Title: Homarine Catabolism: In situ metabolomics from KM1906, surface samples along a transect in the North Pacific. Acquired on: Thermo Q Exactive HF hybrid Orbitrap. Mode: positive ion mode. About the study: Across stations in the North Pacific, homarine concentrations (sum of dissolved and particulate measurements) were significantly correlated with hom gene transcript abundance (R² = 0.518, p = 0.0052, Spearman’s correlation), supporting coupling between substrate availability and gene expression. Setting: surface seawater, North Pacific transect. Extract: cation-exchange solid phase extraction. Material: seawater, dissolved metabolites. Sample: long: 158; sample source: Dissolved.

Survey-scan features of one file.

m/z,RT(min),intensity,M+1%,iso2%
422.869,12.18,2.5e4,-,-
300.977,12.18,2.5e4,-,-
113.060,12.18,1.8e4,-,-
357.098,12.18,1.8e4,-,-
318.895,12.18,1.7e4,-,-
124.051,12.18,1.6e4,-,-
144.927,12.19,6.3e4,-,-
322.910,12.19,6.1e4,-,-
399.891,12.19,6.0e4,-,-
476.891,12.19,2.3e4,-,-
106.972,12.19,1.9e4,-,-
204.930,12.19,1.8e4,-,-
381.880,12.23,1.7e4,-,-
380.858,12.23,1.6e4,-,-
202.921,12.24,4.6e4,-,-
314.146,12.26,1.7e4,-,-
219.936,12.26,1.6e4,-,-
206.102,12.29,2.5e4,-,-
140.021,12.29,1.8e4,-,-
138.091,12.29,1.6e4,-,-
356.279,12.30,2.0e4,-,-
185.117,12.30,1.9e4,-,-
93.070,12.30,1.6e4,-,-
238.107,12.32,2.1e4,-,-
179.064,12.32,1.6e4,-,-
92.071,12.35,2.2e4,-,-
649.108,12.37,2.7e4,-,-
545.110,12.37,1.8e4,-,-
127.087,12.37,1.7e4,-,-
126.091,12.37,1.6e4,-,-
228.997,12.38,4.5e4,-,-
198.128,12.38,1.8e4,-,-
158.117,12.38,1.7e4,-,-
680.479,12.38,1.6e4,-,-
151.096,12.40,2.2e4,-,-
226.047,12.40,1.9e4,-,-
170.154,12.40,1.8e4,-,-
166.064,12.40,1.7e4,-,-
311.056,12.41,4.3e4,-,-
392.116,12.41,2.2e4,-,-
202.032,12.41,2.0e4,-,-
211.041,12.43,4.6e4,-,-
243.059,12.43,3.7e4,-,-
195.088,12.43,2.1e4,-,-
208.049,12.43,1.8e4,-,-
378.150,12.44,3.9e4,-,-
515.162,12.44,3.8e4,-,-
333.038,12.44,3.0e4,-,-
224.014,12.44,2.6e4,-,-
66.034,12.44,1.6e4,-,-
102.067,12.44,1.6e4,-,-
260.055,12.46,6.8e4,23,-
543.161,12.46,6.6e4,-,-
375.139,12.46,4.8e4,-,-
726.346,12.46,4.2e4,-,-
730.298,12.46,4.1e4,-,-
462.123,12.46,3.1e4,-,-
162.998,12.46,3.0e4,-,-
495.116,12.46,2.3e4,-,-
264.007,12.46,2.2e4,-,-
517.154,12.46,2.0e4,-,-
537.146,12.46,1.9e4,-,-
627.145,12.46,1.8e4,-,-
520.175,12.47,2.4e4,-,-
227.257,12.47,2.0e4,-,-
673.095,12.47,1.7e4,-,-
379.150,12.49,1.1e5,-,-
571.151,12.49,1.0e5,-,-
588.233,12.49,6.0e4,-,-
337.153,12.49,4.5e4,-,-
89.042,12.49,2.9e4,-,-
176.066,12.49,2.8e4,-,-
527.187,12.49,2.7e4,-,-
265.041,12.49,2.4e4,-,-
481.119,12.49,2.2e4,-,-
435.104,12.49,1.7e4,-,-
549.169,12.50,1.1e5,-,-
544.213,12.50,6.2e4,-,-
483.110,12.50,5.2e4,-,-
400.221,12.50,4.5e4,-,-
172.024,12.50,3.4e4,-,-
548.164,12.50,2.9e4,-,-
570.147,12.50,2.5e4,-,-
370.183,12.50,2.4e4,-,-
455.123,12.50,2.4e4,-,-
227.081,12.50,2.0e4,-,-
186.185,12.50,2.0e4,-,-
755.043,12.50,1.9e4,-,-
140.037,12.50,1.7e4,-,-
418.159,12.50,1.7e4,-,-
139.075,12.50,1.6e4,-,-
190.057,12.52,4.1e4,-,-
60.058,12.54,6.3e4,-,-
434.137,12.54,4.4e4,-,-
593.133,12.54,3.1e4,-,-
166.050,12.54,1.7e4,-,-
73.040,12.54,1.6e4,-,-
460.125,12.55,2.5e4,-,-
398.124,12.55,2.4e4,-,-
815.283,12.55,2.2e4,-,-
